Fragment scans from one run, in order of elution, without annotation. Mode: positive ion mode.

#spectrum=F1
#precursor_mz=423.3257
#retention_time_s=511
m/e       Abundance
423.324   100
135.081   51
421.255   29
95.083    28
99.008    25
97.105    25
171.121   23
133.099   21
179.204   21
158.111   20
//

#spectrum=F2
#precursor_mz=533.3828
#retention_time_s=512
m/e       Abundance
533.381   100
531.371   10
249.108   5
279.155   4
251.125   2
331.184   1
166.093   1
418.305   1
339.325   1
530.381   1
//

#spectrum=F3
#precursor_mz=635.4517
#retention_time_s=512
m/e       Abundance
635.446   100
633.430   65
632.443   10
211.097   6
379.202   6
463.338   5
97.102    5
121.063   4
377.195   4
265.139   4
//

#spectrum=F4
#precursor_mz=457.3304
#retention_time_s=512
m/e       Abundance
457.329   100
201.089   14
205.204   4
99.042    4
219.097   3
143.069   3
233.191   3
283.167   3
202.093   3
455.337   3
//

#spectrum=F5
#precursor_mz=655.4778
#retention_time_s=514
m/e       Abundance
399.233   100
227.126   88
637.458   81
467.372   71
381.224   70
229.142   55
653.490   53
401.233   41
361.239   34
652.480   30
//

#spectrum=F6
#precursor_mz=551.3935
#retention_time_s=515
m/e       Abundance
551.396   100
549.412   45
549.378   21
548.401   20
408.308   9
313.278   8
265.146   8
533.417   7
309.159   6
251.162   6
//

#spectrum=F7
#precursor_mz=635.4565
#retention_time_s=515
m/e       Abundance
635.457   100
633.431   77
633.481   31
632.466   9
279.158   9
379.213   8
119.088   7
262.153   6
355.162   6
349.168   6
//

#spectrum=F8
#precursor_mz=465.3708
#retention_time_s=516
m/e       Abundance
465.373   100
463.369   50
313.249   10
169.100   6
207.107   6
207.145   5
209.113   5
179.126   4
226.107   4
179.149   3
//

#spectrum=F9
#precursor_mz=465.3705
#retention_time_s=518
m/e       Abundance
465.373   100
463.374   54
463.339   30
207.136   28
208.156   6
249.142   6
336.193   5
173.118   5
147.119   5
207.110   5
//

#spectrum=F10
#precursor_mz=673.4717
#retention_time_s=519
m/e       Abundance
673.468   100
417.223   25
671.469   24
419.240   12
317.176   11
418.221   9
227.126   6
411.364   5
245.139   5
375.208   5
//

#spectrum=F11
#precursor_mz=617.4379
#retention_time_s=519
m/e       Abundance
617.443   100
615.426   56
361.201   25
333.168   25
411.359   14
412.364   8
263.164   7
362.200   6
201.126   5
359.187   5
//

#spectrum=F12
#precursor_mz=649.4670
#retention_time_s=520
m/e       Abundance
649.467   100
647.464   61
646.469   23
347.218   17
101.073   14
393.225   12
391.205   12
348.226   7
211.095   7
391.245   7
//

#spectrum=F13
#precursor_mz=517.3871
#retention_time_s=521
m/e       Abundance
517.384   100
515.370   76
261.147   59
263.160   40
231.102   10
259.129   10
441.334   7
415.320   7
387.281   6
179.107   6
//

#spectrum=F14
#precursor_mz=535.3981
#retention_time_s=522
m/e       Abundance
535.396   100
533.376   19
276.172   4
275.160   3
279.155   3
177.122   3
262.153   2
277.138   2
251.124   2
224.033   2
//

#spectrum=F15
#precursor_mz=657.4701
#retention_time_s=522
m/e       Abundance
657.469   100
401.232   77
655.468   59
399.210   20
411.353   18
641.435   12
404.216   12
654.477   11
381.230   10
225.170   10
//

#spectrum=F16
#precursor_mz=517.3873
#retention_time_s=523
m/e       Abundance
517.386   100
261.147   43
515.369   31
262.142   3
165.129   3
147.124   2
235.135   2
232.111   2
291.196   2
514.434   2
//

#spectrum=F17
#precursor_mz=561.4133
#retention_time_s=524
m/e       Abundance
561.412   100
559.434   29
559.396   27
305.175   22
558.477   14
558.429   10
303.157   10
275.161   10
279.155   9
319.209   9
//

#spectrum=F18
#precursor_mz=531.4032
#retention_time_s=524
m/e       Abundance
275.162   100
531.401   94
467.372   15
276.164   9
211.133   7
529.404   7
277.136   6
193.122   6
468.366   5
113.134   4
//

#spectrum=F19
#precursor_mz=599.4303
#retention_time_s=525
m/e       Abundance
599.426   100
317.173   42
345.201   33
597.410   10
597.449   10
347.216   8
318.188   7
343.187   6
363.232   5
169.089   5
//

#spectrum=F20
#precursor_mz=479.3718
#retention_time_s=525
m/e       Abundance
479.371   100
477.349   11
97.067    7
216.093   5
109.063   5
217.188   4
91.054    4
139.073   4
299.261   3
149.094   3
//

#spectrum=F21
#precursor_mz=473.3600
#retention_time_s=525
m/e       Abundance
473.361   100
471.343   24
217.121   24
201.088   12
454.390   8
85.102    8
171.011   8
109.066   7
101.058   7
268.283   6
//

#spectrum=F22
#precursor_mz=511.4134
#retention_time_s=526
m/e       Abundance
211.133   100
511.412   31
193.122   21
175.113   19
212.130   19
105.071   11
221.155   10
159.120   9
113.058   8
181.117   8
//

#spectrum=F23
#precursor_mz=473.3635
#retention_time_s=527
m/e       Abundance
473.360   100
471.346   19
313.282   13
191.106   12
155.012   11
283.181   10
123.041   9
471.549   9
470.378   9
215.126   9
//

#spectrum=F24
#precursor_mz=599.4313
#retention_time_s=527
m/e       Abundance
599.430   100
317.171   75
318.171   11
597.421   11
319.184   11
315.157   7
345.200   5
563.421   4
101.071   4
321.215   4
//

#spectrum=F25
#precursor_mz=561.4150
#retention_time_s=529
m/e       Abundance
561.412   100
559.392   31
305.170   27
559.523   8
277.139   7
306.182   5
558.419   4
279.156   4
558.456   3
301.179   3
//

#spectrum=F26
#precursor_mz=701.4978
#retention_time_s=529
m/e       Abundance
701.493   100
699.482   42
446.255   15
419.231   12
417.221   12
403.241   10
345.202   10
431.277   9
444.280   8
261.157   8
//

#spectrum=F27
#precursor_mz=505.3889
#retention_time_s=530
m/e       Abundance
505.388   100
503.376   14
502.386   12
83.052    5
323.215   5
204.195   4
347.210   4
503.272   3
223.102   3
398.808   3
//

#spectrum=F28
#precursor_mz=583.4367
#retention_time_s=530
m/e       Abundance
583.440   100
581.424   53
259.169   16
580.423   16
327.175   13
329.166   13
397.388   13
159.078   12
492.366   11
130.078   11
//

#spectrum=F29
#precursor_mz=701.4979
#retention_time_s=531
m/e       Abundance
701.499   100
699.480   70
417.226   17
419.249   8
402.230   7
415.206   6
698.472   6
261.153   5
445.250   5
403.248   5
//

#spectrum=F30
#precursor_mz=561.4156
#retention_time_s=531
m/e       Abundance
561.414   100
559.518   52
559.395   34
277.139   15
558.421   11
303.198   8
305.170   8
301.179   4
302.177   4
306.174   3
//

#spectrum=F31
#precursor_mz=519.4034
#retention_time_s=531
m/e       Abundance
519.403   100
517.386   74
235.131   53
261.145   37
236.144   9
516.374   8
217.133   7
263.163   7
265.161   5
325.330   5
//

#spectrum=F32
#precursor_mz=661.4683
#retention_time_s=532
m/e       Abundance
661.466   100
659.480   32
347.222   10
658.465   8
411.357   5
505.384   4
389.235   3
377.215   3
403.238   3
403.205   3
//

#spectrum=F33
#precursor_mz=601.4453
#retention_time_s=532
m/e       Abundance
601.442   100
599.428   64
317.170   26
315.156   25
345.207   20
319.187   16
343.184   8
411.359   8
347.228   8
171.100   8
//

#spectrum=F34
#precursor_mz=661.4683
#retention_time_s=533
m/e       Abundance
661.465   100
659.478   23
658.472   10
405.224   8
347.216   7
403.244   5
489.355   4
657.468   3
401.231   3
490.359   3
//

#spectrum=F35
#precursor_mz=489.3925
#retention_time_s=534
m/e       Abundance
489.387   100
487.375   19
205.119   12
486.364   4
351.188   3
177.089   3
206.123   3
468.382   3
150.138   2
223.133   2
//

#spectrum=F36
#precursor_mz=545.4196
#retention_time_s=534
m/e       Abundance
545.419   100
261.147   38
543.401   27
289.179   9
262.148   8
264.169   4
291.189   4
275.148   4
423.301   4
221.158   4
//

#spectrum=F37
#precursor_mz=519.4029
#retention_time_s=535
m/e       Abundance
519.404   100
235.130   50
517.387   41
236.138   12
516.370   8
261.148   5
87.048    5
123.046   4
234.122   3
251.161   3
//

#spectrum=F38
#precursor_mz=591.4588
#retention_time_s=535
m/e       Abundance
591.458   100
307.189   78
589.443   47
308.194   12
306.173   6
176.129   4
588.455   4
310.314   4
95.051    4
335.211   4
//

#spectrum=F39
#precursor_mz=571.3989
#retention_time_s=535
m/e       Abundance
571.396   100
415.317   63
261.146   53
317.166   43
305.147   41
457.320   40
319.193   39
289.175   36
342.227   35
177.090   33
//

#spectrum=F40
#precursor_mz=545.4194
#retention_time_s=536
m/e       Abundance
545.418   100
543.396   24
261.145   24
262.147   7
289.178   6
479.370   5
291.193   5
275.163   4
263.154   4
290.187   3
//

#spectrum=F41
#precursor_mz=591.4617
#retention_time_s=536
m/e       Abundance
591.458   100
307.189   73
589.443   57
308.190   24
588.421   8
588.454   8
319.187   7
309.199   5
318.170   5
177.123   5
//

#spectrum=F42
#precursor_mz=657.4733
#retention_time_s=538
m/e       Abundance
657.471   100
401.229   52
655.455   31
402.234   20
403.238   12
399.221   7
499.371   7
243.139   7
411.362   6
522.418   5
//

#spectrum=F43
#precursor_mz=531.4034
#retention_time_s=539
m/e       Abundance
531.403   100
233.116   55
529.383   32
234.118   19
273.144   13
223.124   11
261.123   10
263.123   10
289.200   9
499.331   9
//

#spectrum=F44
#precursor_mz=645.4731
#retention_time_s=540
m/e       Abundance
645.469   100
643.461   26
361.199   22
359.187   12
363.214   11
391.255   9
389.234   7
642.474   6
333.163   5
332.231   4
//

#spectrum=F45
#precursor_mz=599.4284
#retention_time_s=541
m/e       Abundance
599.430   100
345.202   54
597.447   36
315.156   31
343.191   15
411.356   14
111.082   13
317.170   12
597.366   11
125.095   10
//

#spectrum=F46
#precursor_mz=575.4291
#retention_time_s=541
m/e       Abundance
575.432   100
573.418   35
319.191   17
291.152   12
417.334   12
292.160   8
305.171   5
317.172   5
572.437   4
545.435   4
//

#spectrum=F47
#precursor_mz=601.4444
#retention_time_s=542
m/e       Abundance
601.446   100
317.172   43
599.428   26
345.204   21
315.155   18
344.193   10
346.203   6
319.194   5
347.219   5
553.411   4
//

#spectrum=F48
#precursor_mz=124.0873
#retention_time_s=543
m/e       Abundance
124.088   100
123.093   11
123.970   2
124.032   1
//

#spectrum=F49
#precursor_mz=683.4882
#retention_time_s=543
m/e       Abundance
683.487   100
401.234   50
681.480   20
430.260   11
105.069   9
402.231   9
263.162   8
241.104   8
363.245   8
427.244   7
//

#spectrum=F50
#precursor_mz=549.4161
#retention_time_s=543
m/e       Abundance
549.415   100
547.425   39
291.191   36
546.416   29
461.365   8
149.093   6
531.447   6
85.062    6
293.171   6
346.801   5
//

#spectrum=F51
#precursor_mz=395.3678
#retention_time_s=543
m/e       Abundance
395.368   100
393.211   21
379.319   15
133.095   13
125.133   13
298.256   13
91.054    12
173.134   12
163.043   11
355.253   10
//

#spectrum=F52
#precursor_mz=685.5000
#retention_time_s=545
m/e       Abundance
685.496   100
683.486   58
401.230   52
431.280   34
429.260   26
402.234   20
399.216   18
430.266   17
403.242   16
427.238   10
//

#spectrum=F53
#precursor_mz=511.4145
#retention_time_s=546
m/e       Abundance
511.415   100
97.064    5
135.080   5
359.219   5
179.101   4
151.111   3
248.052   3
380.835   3
444.784   3
243.125   3
//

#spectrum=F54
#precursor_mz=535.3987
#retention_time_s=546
m/e       Abundance
535.399   100
533.424   63
532.398   40
521.418   19
249.137   14
167.104   14
282.275   14
225.101   13
235.132   12
516.423   11
//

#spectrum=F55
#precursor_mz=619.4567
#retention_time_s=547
m/e       Abundance
619.454   100
617.436   18
617.466   13
363.208   4
335.183   4
361.234   3
319.194   3
433.344   3
263.160   2
279.152   2
//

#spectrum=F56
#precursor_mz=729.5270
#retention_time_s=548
m/e       Abundance
729.525   100
727.508   51
447.276   12
475.297   11
431.277   10
401.232   9
726.524   9
267.160   7
471.316   7
726.492   6
//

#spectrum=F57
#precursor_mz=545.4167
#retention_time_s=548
m/e       Abundance
545.417   100
261.148   37
543.392   22
263.159   16
291.196   14
259.131   4
111.043   4
443.345   4
262.149   4
288.178   4
//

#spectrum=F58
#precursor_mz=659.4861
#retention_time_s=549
m/e       Abundance
657.469   100
401.230   86
659.480   79
403.245   24
402.232   15
376.213   8
404.238   8
375.213   7
377.227   7
377.193   7
//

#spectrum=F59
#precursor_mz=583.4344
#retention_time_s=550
m/e       Abundance
583.433   100
299.161   16
581.447   10
275.162   8
263.158   7
519.387   7
581.511   7
497.387   6
279.188   6
119.084   5
//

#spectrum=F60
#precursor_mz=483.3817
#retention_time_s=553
m/e       Abundance
483.380   100
227.138   12
231.191   3
227.257   2
283.247   2
228.144   2
257.226   2
175.107   2
283.167   2
395.367   2
//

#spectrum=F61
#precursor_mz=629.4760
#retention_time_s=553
m/e       Abundance
629.467   100
627.462   72
373.235   65
347.214   22
348.219   21
347.230   18
371.247   18
626.486   13
317.173   13
234.114   11
//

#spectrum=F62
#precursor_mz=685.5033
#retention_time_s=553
m/e       Abundance
685.502   100
683.485   72
401.226   52
429.260   29
403.238   27
402.237   22
399.213   18
427.240   16
279.150   12
403.206   10
//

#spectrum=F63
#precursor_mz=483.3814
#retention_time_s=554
m/e       Abundance
483.379   100
227.139   10
228.147   1
201.121   1
371.093   1
95.048    1
222.907   1
199.101   1
156.151   1
195.138   1
//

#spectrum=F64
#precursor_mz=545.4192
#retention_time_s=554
m/e       Abundance
545.417   100
263.162   49
261.146   10
235.130   6
289.173   5
543.403   5
264.163   5
233.116   4
195.139   3
402.812   3
//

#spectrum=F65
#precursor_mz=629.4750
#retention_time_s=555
m/e       Abundance
629.475   100
627.482   36
347.219   28
345.199   17
373.232   14
563.429   14
317.162   13
374.243   9
349.226   9
315.156   8
//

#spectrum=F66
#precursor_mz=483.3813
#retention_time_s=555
m/e       Abundance
483.381   100
228.152   13
227.138   11
390.862   10
322.868   8
165.087   8
313.097   8
167.109   7
481.287   6
286.979   6
//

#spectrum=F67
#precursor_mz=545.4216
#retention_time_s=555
m/e       Abundance
545.416   100
543.396   24
263.164   22
235.133   12
261.147   6
289.173   6
543.439   5
236.131   5
222.913   5
159.089   4
//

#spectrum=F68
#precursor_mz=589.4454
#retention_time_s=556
m/e       Abundance
589.443   100
587.436   39
305.171   26
587.553   17
586.457   13
331.229   12
331.180   11
347.218   7
150.095   6
279.155   5
//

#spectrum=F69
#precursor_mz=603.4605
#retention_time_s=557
m/e       Abundance
603.458   100
319.187   67
601.446   26
600.434   13
347.215   9
444.346   8
317.167   8
436.327   6
601.546   5
315.277   5
//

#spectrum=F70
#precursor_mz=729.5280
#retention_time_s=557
m/e       Abundance
729.533   100
727.517   63
473.281   29
445.257   16
594.460   14
726.524   13
429.255   12
262.259   11
448.272   11
428.285   10
//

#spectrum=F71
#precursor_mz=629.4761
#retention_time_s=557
m/e       Abundance
629.470   100
373.232   30
627.460   19
319.191   14
346.200   14
97.066    12
345.215   12
347.227   11
343.216   8
361.229   8
//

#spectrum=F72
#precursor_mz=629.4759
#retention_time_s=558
m/e       Abundance
629.476   100
627.464   38
373.235   33
345.201   28
626.490   12
343.186   10
111.115   9
343.224   8
161.135   8
354.804   8
//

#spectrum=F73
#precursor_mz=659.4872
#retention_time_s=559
m/e       Abundance
403.241   100
659.489   94
657.471   78
657.504   59
404.246   30
401.226   24
402.226   19
373.208   13
211.119   12
263.158   12
//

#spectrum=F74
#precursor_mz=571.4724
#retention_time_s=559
m/e       Abundance
411.360   100
261.144   27
413.372   18
568.454   17
569.436   14
221.160   13
412.367   10
175.109   9
213.173   8
379.285   8
//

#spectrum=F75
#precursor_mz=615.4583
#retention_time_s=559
m/e       Abundance
615.460   100
317.169   74
613.440   64
613.485   41
361.231   35
357.263   27
241.191   20
347.223   20
318.165   19
551.419   19
//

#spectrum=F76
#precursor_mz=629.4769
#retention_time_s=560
m/e       Abundance
629.471   100
627.463   34
373.235   27
359.204   10
563.425   9
315.155   8
626.478   8
318.180   8
347.217   7
547.415   7
//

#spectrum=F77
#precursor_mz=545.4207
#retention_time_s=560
m/e       Abundance
261.143   100
543.398   62
289.180   61
421.816   52
231.129   36
541.410   35
543.436   35
543.357   34
362.822   30
542.431   28
//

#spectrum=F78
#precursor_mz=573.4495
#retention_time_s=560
m/e       Abundance
573.450   100
261.148   63
571.440   29
570.470   25
289.176   23
466.806   21
506.418   19
290.176   18
263.167   18
315.201   18
//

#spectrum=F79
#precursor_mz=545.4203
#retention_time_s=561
m/e       Abundance
233.112   100
289.174   76
261.140   71
291.192   71
235.137   69
543.442   67
542.429   60
244.150   52
222.904   46
340.965   44
//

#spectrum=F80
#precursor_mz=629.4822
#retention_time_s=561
m/e       Abundance
373.236   100
627.459   89
347.220   63
374.239   43
315.167   35
343.185   34
345.245   34
165.088   33
359.213   31
317.174   30
//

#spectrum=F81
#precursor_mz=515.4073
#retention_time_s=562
m/e       Abundance
515.408   100
259.168   59
260.174   28
513.392   28
205.115   15
444.764   11
137.130   10
216.919   10
246.151   8
109.066   8
//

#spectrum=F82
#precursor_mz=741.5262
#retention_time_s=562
m/e       Abundance
741.529   100
485.286   78
486.293   29
739.553   18
457.295   15
739.509   12
608.452   10
226.958   9
216.137   8
247.138   8
//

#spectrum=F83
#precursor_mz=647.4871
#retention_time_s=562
m/e       Abundance
645.472   100
647.484   72
363.215   39
389.239   12
644.486   9
364.216   9
361.192   6
335.195   6
207.144   5
95.063    5
//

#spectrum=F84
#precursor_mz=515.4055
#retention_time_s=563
m/e       Abundance
515.407   100
259.168   61
401.851   10
512.428   9
121.105   9
326.880   8
474.977   8
266.077   8
349.900   8
344.816   7
//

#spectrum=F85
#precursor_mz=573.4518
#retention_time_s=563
m/e       Abundance
573.447   100
289.180   47
261.149   32
571.435   24
291.189   19
317.174   17
276.161   15
319.224   14
124.088   13
262.149   13
//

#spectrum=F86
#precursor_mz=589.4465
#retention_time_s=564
m/e       Abundance
589.445   100
587.440   16
347.217   5
305.167   5
587.570   5
586.433   5
206.141   5
333.193   4
279.173   4
307.186   4
//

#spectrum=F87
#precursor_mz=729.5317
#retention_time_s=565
m/e       Abundance
729.528   100
727.553   25
445.252   15
447.270   15
475.303   14
449.297   8
359.220   8
595.475   8
445.301   7
473.274   7
//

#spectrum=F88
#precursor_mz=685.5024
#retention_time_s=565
m/e       Abundance
685.500   100
401.229   60
683.488   19
402.233   8
431.278   7
399.216   6
404.246   3
//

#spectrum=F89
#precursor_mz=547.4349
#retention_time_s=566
m/e       Abundance
547.435   100
263.160   47
545.418   24
235.129   22
264.167   15
246.894   10
216.924   10
305.167   9
381.225   9
101.073   8
//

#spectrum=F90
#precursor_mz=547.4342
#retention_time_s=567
m/e       Abundance
263.162   100
547.429   90
545.421   16
472.382   15
101.074   14
544.399   12
193.007   10
221.075   10
402.811   9
215.136   9
//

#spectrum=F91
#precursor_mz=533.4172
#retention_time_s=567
m/e       Abundance
533.424   100
263.158   38
531.344   25
344.816   21
530.469   18
398.846   15
355.069   14
226.953   13
490.765   11
531.439   11
//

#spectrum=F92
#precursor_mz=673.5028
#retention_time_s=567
m/e       Abundance
673.500   100
671.489   57
391.244   35
389.225   34
670.517   15
387.207   13
359.183   11
149.048   11
362.193   11
361.232   10
//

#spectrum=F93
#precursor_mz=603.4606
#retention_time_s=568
m/e       Abundance
603.462   100
347.221   62
601.450   14
348.222   11
319.189   9
345.207   4
349.235   3
//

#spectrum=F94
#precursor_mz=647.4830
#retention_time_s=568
m/e       Abundance
647.484   100
645.467   55
363.216   36
347.220   13
389.236   10
250.248   9
87.046    8
316.261   8
335.177   8
388.247   8
//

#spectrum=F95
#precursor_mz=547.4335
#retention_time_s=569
m/e       Abundance
547.436   100
545.414   57
308.905   28
544.406   21
261.148   21
482.758   20
239.124   20
263.159   19
471.380   19
215.143   16
//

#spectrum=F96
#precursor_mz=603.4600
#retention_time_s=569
m/e       Abundance
603.460   100
347.219   59
319.192   14
601.446   13
348.222   12
317.174   4
320.188   2
//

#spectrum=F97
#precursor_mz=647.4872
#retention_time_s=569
m/e       Abundance
647.485   100
645.472   80
363.221   36
293.173   14
257.149   12
388.277   11
644.533   10
577.435   9
428.961   8
335.179   8
//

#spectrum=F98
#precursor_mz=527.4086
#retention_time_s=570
m/e       Abundance
527.411   100
215.110   14
133.099   10
467.242   7
335.300   6
340.840   6
358.869   5
462.814   5
300.886   5
471.362   4
//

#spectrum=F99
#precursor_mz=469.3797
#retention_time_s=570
m/e       Abundance
469.383   100
287.172   26
93.073    12
104.971   12
288.180   9
451.376   9
467.244   8
441.775   6
337.107   5
415.908   3
//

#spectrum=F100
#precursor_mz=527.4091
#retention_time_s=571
m/e       Abundance
527.404   100
252.875   18
240.913   11
386.781   11
195.113   11
371.328   10
195.147   10
376.874   10
273.114   10
137.058   9
//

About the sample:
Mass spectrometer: maXis
Run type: blank
Method: C18 reverse phase, ESI positive, maXis
Data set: Shiseido skin samples
